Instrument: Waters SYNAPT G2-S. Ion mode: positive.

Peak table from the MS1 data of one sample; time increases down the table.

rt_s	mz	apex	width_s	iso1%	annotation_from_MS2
59	423.007	8.6e3	15	-
59	201.956	8.1e3	20	-
59	153.041	6.0e3	15	-
59	353.084	4.8e3	20	-
59	313.064	4.2e3	15	-
59	247.107	3.9e3	20	-
63	262.128	2.4e4	16	13
63	247.129	1.3e4	20	12
63	231.145	9.5e3	29	-
63	367.063	8.5e3	20	-
63	240.109	5.8e3	20	-
63	230.186	5.0e3	20	-
63	202.119	4.6e3	20	-
63	240.096	4.4e3	20	-
63	184.058	4.3e3	16	-
63	233.096	3.9e3	20	-
66	160.108	2.8e4	15	-
66	344.058	2.0e4	12	-
66	146.082	2.0e4	15	-
66	136.076	1.5e4	16	-
66	123.045	8.7e3	15	-
66	119.050	8.6e3	15	-
66	165.055	8.4e3	15	-
66	182.081	7.7e3	20	-
66	235.119	6.2e3	15	-
66	147.045	5.8e3	23	-
66	215.139	5.6e3	15	-
66	212.054	4.2e3	15	-
66	383.093	3.7e3	23	-
71	216.033	1.7e4	13	-
71	262.038	1.5e4	13	-
71	284.020	1.2e4	13	-
71	290.159	7.1e3	28	14
71	306.002	6.6e3	13	-
71	204.064	6.3e3	20	13
71	218.048	6.0e3	16	-
71	204.135	4.0e3	12	-
74	241.155	5.6e4	32	13
74	185.067	6.9e3	16	-
74	157.072	5.2e3	16	-
79	151.062	2.8e4	16	-
79	245.161	1.7e4	16	-
79	170.093	1.6e4	16	-
79	384.187	3.9e3	32	17
82	174.124	6.1e4	16	8
82	326.087	2.7e4	16	-	C14H16NO8+
82	136.040	1.2e4	20	-
82	330.060	1.2e4	16	-
82	348.068	6.2e3	16	-
82	150.055	6.1e3	16	-
82	148.097	3.6e3	13	-
87	153.066	6.6e4	15	8
87	173.079	5.2e4	15	6
87	144.066	1.7e4	15	-
87	197.067	4.6e3	32	-
87	186.056	4.1e3	20	-
91	276.144	5.2e4	16	12
91	120.081	4.5e4	16	10
91	182.068	2.5e4	16	-	C6H8N5O2+
91	343.063	2.2e4	16	15
91	239.101	2.1e4	16	-
91	187.058	1.2e4	16	-
91	168.062	8.7e3	28	-
91	166.050	5.3e3	16	-
91	103.055	5.2e3	16	-
91	184.060	4.3e3	12	-
94	407.116	2.0e4	15	-
94	203.082	1.9e4	15	-	C11H11N2O2+
94	257.113	1.7e4	12	-
94	221.092	1.1e4	15	-
94	125.024	6.7e3	15	-
94	154.050	5.6e3	28	-
94	157.076	4.5e3	15	-
94	145.050	3.7e3	20	-
94	158.060	3.6e3	15	-
99	180.088	8.4e4	16	10
99	260.149	1.3e4	12	-
99	139.051	6.8e3	12	-
99	155.056	5.4e3	20	-
102	262.165	8.4e4	17	-
102	509.103	1.5e4	21	20
102	153.041	9.8e3	29	-
102	227.103	9.3e3	17	-
102	223.106	9.3e3	17	-
102	333.071	7.3e3	21	-
107	167.057	1.1e5	17	-
107	231.084	8.5e4	17	-
107	367.150	5.3e4	17	-
107	151.062	3.0e4	17	-
107	303.096	1.8e4	20	-
107	150.055	1.8e4	20	-
107	217.104	9.4e3	17	-
107	334.186	9.0e3	12	-
107	182.080	8.9e3	17	-
107	184.097	8.1e3	20	-
107	229.104	6.6e3	17	-
107	199.108	5.3e3	17	-
107	230.048	4.9e3	17	-
107	486.254	4.3e3	17	-
107	181.049	4.1e3	32	-
111	120.081	3.1e5	17	7	C8H10N+
111	302.160	8.8e4	17	-
111	290.160	8.0e4	13	13
111	166.086	3.7e4	17	-
111	103.055	3.6e4	20	-
111	137.046	2.7e4	20	-
111	185.103	2.0e4	13	-
111	253.117	1.2e4	21	-
111	233.094	8.5e3	17	-
111	170.081	7.0e3	13	-
111	192.066	6.5e3	17	-
111	353.083	6.3e3	29	-
111	118.087	5.6e3	17	-
111	256.118	5.5e3	25	-
111	131.050	4.0e3	54	-
111	213.074	3.7e3	29	-
111	127.039	3.6e3	54	-
115	281.099	1.1e5	17	-
115	132.045	7.0e4	12	-
115	367.063	3.7e4	16	-
115	121.029	3.5e4	17	-
115	279.134	3.3e4	21	-
115	223.096	1.9e4	16	-
115	171.064	1.2e4	21	-
115	237.123	1.1e4	20	-
115	200.071	1.0e4	24	-
115	209.127	9.5e3	17	-
115	213.124	7.7e3	16	-
115	381.079	7.2e3	24	39
115	192.102	7.0e3	12	-
115	194.118	6.5e3	17	-
115	218.043	6.3e3	24	-
115	165.055	5.8e3	34	-
115	327.068	5.8e3	17	-
115	107.050	5.5e3	16	-
115	122.026	5.1e3	21	-
115	254.101	5.0e3	29	-
115	269.149	4.9e3	17	-
115	378.079	3.9e3	24	-
115	205.085	3.9e3	25	-
115	135.044	3.5e3	29	-
119	181.072	7.4e5	21	-
119	247.129	1.4e5	12	-
119	201.124	6.3e4	12	-
119	399.125	2.8e4	12	17
119	136.062	2.5e4	17	-
119	195.111	2.0e4	29	-
119	286.139	1.2e4	12	-
119	255.134	1.2e4	21	-
119	229.118	1.2e4	17	-
119	227.126	1.1e4	17	-
119	403.157	9.6e3	33	-
119	283.128	8.7e3	16	-
119	116.071	8.4e3	49	-
119	277.116	7.5e3	25	-
119	269.112	7.2e3	25	-
119	136.040	6.2e3	16	-
119	243.084	6.2e3	16	-
119	167.069	5.5e3	16	-
119	267.133	5.4e3	21	-
119	211.108	5.0e3	17	-
119	196.060	4.9e3	20	-
119	156.077	4.9e3	21	-
119	169.050	4.5e3	16	-
119	268.129	4.4e3	16	-
119	183.113	4.3e3	21	-
119	160.076	4.3e3	37	-
119	251.102	4.0e3	29	-
119	172.097	3.8e3	20	-
119	110.072	3.5e3	24	-
123	188.071	2.8e5	12	-	C11H10NO2+
123	211.058	2.0e5	16	-
123	151.039	2.0e5	12	-
123	146.060	1.3e5	16	9
123	162.055	6.4e4	16	-
123	144.081	4.2e4	16	9
123	385.146	4.2e4	24	16
123	118.066	4.0e4	16	-
123	205.097	3.2e4	25	-
123	281.149	2.5e4	24	-
123	123.045	2.1e4	17	-
123	245.100	1.8e4	12	-
123	170.060	1.8e4	16	-
123	235.108	1.4e4	16	-
123	344.207	1.3e4	16	-
123	309.141	1.2e4	21	-
123	143.073	1.1e4	21	-
123	387.162	1.0e4	21	18
123	338.134	9.5e3	16	-
123	255.084	8.8e3	24	-
123	218.081	8.3e3	16	-
123	300.180	7.2e3	12	-
123	325.126	6.8e3	37	-
123	132.081	6.7e3	21	-
123	164.071	6.3e3	16	-
123	115.054	6.2e3	16	-
123	134.060	5.9e3	29	-
123	258.077	5.4e3	16	-
123	117.058	5.0e3	16	-
123	326.159	5.0e3	33	-
123	133.103	4.9e3	29	-
123	212.091	4.8e3	29	-
123	186.056	4.2e3	24	-
123	196.096	3.5e3	17	-
128	317.120	9.7e4	25	-
128	153.055	4.8e4	17	-
128	333.115	4.5e4	12	-
128	288.180	2.5e4	21	-
128	338.087	2.4e4	16	-
128	346.222	2.3e4	12	-
128	125.060	2.3e4	17	-
128	177.055	1.9e4	17	-
128	241.105	1.9e4	25	-
128	195.064	1.2e4	17	-
128	197.128	1.0e4	17	-
128	134.097	8.3e3	29	-
128	327.141	7.7e3	17	-
128	215.089	6.9e3	21	-
128	252.085	5.4e3	12	-
128	204.066	5.2e3	42	-
128	425.142	4.7e3	33	-
128	105.070	4.7e3	25	-
128	151.076	4.6e3	37	-
128	119.086	3.5e3	58	-
131	377.143	4.3e4	12	-
131	360.201	3.7e4	17	-
131	383.131	2.0e4	17	18
131	347.125	8.6e3	21	-
131	192.066	7.6e3	21	-
131	149.060	6.0e3	33	-
131	211.131	4.8e3	17	-
131	109.065	4.5e3	25	-
131	429.172	4.1e3	21	-
131	107.086	3.7e3	17	-
136	395.094	9.3e4	17	-
136	330.191	5.1e4	17	-
136	285.085	4.5e4	24	-
136	219.063	3.1e4	21	-
136	180.065	2.0e4	17	-
136	137.060	1.8e4	17	-
136	263.102	1.8e4	29	-
136	433.150	1.3e4	21	-
136	401.141	1.3e4	17	-
136	179.070	1.3e4	21	-
136	439.157	1.1e4	22	23
136	427.156	1.0e4	29	-
136	225.074	8.6e3	34	-
136	330.227	7.3e3	17	-
136	229.064	7.2e3	25	-
136	152.071	6.2e3	29	-
136	348.238	6.0e3	21	-
136	341.179	5.7e3	21	-
136	379.100	5.6e3	21	-
136	407.094	5.4e3	29	-
136	147.045	5.0e3	49	-
136	151.112	4.2e3	29	-
136	163.075	3.8e3	17	-
140	287.100	1.8e6	12	-
140	130.050	1.4e6	12	-
140	265.117	8.7e5	12	-
140	136.076	1.9e5	17	-
140	385.106	1.8e5	12	16
140	129.066	1.8e5	12	-
140	247.108	1.4e5	33	-
140	147.077	9.6e4	17	-
140	160.043	5.6e4	12	-
140	174.057	1.2e4	17	-
140	231.113	5.8e3	21	-
140	225.071	4.6e3	46	-
140	207.065	4.5e3	21	-
145	341.116	1.8e5	16	15
145	118.066	1.2e5	16	-
145	202.048	6.0e4	24	-
145	105.034	5.7e4	21	-
145	243.134	5.1e4	17	-
145	301.118	2.3e4	21	15
145	267.121	1.2e4	34	-
145	123.045	1.1e4	16	-
145	477.149	1.0e4	25	-
145	225.124	8.8e3	12	-
145	467.188	8.4e3	21	-
145	285.122	7.9e3	16	-
145	251.139	6.4e3	29	-
148	130.066	6.1e4	21	-
148	281.100	3.6e4	20	-
148	177.055	3.4e4	17	-
148	342.191	1.6e4	16	-
148	326.196	1.6e4	21	-
148	229.105	1.1e4	17	-
148	158.060	1.1e4	42	-
148	285.130	1.0e4	37	-
148	223.094	6.1e3	62	-
148	197.117	5.7e3	24	-
148	183.102	4.9e3	34	-
148	309.131	4.8e3	34	-
148	165.091	4.5e3	37	-
148	311.146	4.3e3	53	-
148	224.092	4.1e3	21	-
152	292.158	1.1e5	12	-
152	283.115	7.7e4	32	-
152	316.212	1.7e4	16	-
152	350.086	8.7e3	25	-
152	425.178	8.5e3	20	-
152	237.074	8.1e3	16	-
152	203.070	4.5e3	37	-
152	441.173	4.3e3	41	-
152	469.203	3.5e3	37	-
157	225.110	1.2e5	17	-
157	411.162	7.0e4	17	-
157	146.061	6.1e4	17	-
157	239.089	5.4e4	17	-
157	302.196	4.5e4	17	15
157	235.131	1.3e4	20	-
157	135.117	8.0e3	17	-
157	367.136	7.8e3	17	-
157	149.096	7.3e3	17	-
157	107.050	5.1e3	34	-
157	381.115	4.6e3	46	-
157	251.126	4.4e3	41	-
157	107.086	3.8e3	20	-
157	121.102	3.5e3	61	-
160	369.152	1.6e5	17	-
160	135.044	3.4e4	13	-
160	130.050	3.0e4	17	-
160	328.212	2.1e4	29	22
160	415.117	1.6e4	17	-
160	371.128	1.4e4	24	-
160	449.199	9.8e3	13	-
160	182.129	6.7e3	17	-
160	193.121	6.5e3	17	-
160	269.136	6.5e3	32	-
160	254.101	3.7e3	22	-
165	297.144	1.6e4	29	-
165	134.061	1.1e4	22	-
165	288.085	7.3e3	13	-
165	387.125	5.5e3	22	-
165	266.102	4.4e3	29	-
168	374.084	8.4e4	17	-
168	235.170	7.2e4	22	-
168	130.066	7.0e4	17	-
168	177.128	2.7e4	13	-
168	451.193	2.4e4	17	21
168	237.074	2.0e4	20	-
168	199.022	1.6e4	17	-
168	411.200	1.4e4	25	-
168	429.211	1.3e4	20	-
168	386.217	1.0e4	34	-
168	217.159	7.6e3	45	-
168	105.034	5.1e3	13	-
168	164.071	4.5e3	34	-
168	136.076	4.2e3	17	-
173	121.029	2.8e5	29	-
173	767.154	2.2e4	15	-
173	249.110	1.6e4	15	-
173	265.105	6.7e3	29	-
173	307.115	5.7e3	20	-
173	347.158	5.1e3	20	-
173	373.146	4.5e3	20	-
173	421.147	4.1e3	50	-
173	354.134	3.6e3	29	-
177	344.207	6.8e4	17	17
177	272.186	3.2e4	12	-
177	397.110	2.4e4	17	18
177	221.078	1.2e4	17	-
177	194.081	1.0e4	17	-
177	163.076	4.0e3	33	-
180	270.076	5.3e5	20	14	C15H12NO4+
180	279.132	3.8e5	12	-
180	254.081	1.9e5	20	-
180	257.150	1.7e5	20	-
180	305.110	2.7e4	24	-
180	240.123	2.0e4	24	-
180	130.050	1.5e4	16	-
180	197.082	1.0e4	12	-
180	167.072	8.0e3	20	-
180	129.067	5.5e3	16	-
180	281.136	4.9e3	16	-
180	471.220	4.7e3	42	-
180	359.132	3.6e3	25	-
180	227.126	3.5e3	24	-
185	239.089	2.5e4	24	-
185	316.212	1.9e4	24	-
185	209.081	1.8e4	16	-
185	123.081	1.4e4	25	-
185	151.076	9.6e3	20	-
185	207.101	8.6e3	29	15
189	361.149	5.6e3	17	-
189	399.166	5.5e3	29	-
189	469.167	4.8e3	20	-
194	321.149	2.8e4	20	-
194	399.125	5.7e3	29	-
194	164.070	5.2e3	17	-
194	365.120	5.2e3	40	-
194	187.112	4.9e3	13	-
194	209.115	4.6e3	36	-
194	107.050	3.9e3	17	-
197	387.162	1.2e5	12	17	C16H28NaO9+
197	311.149	2.6e4	17	-
197	293.138	2.0e4	17	6
197	463.157	1.7e4	17	24
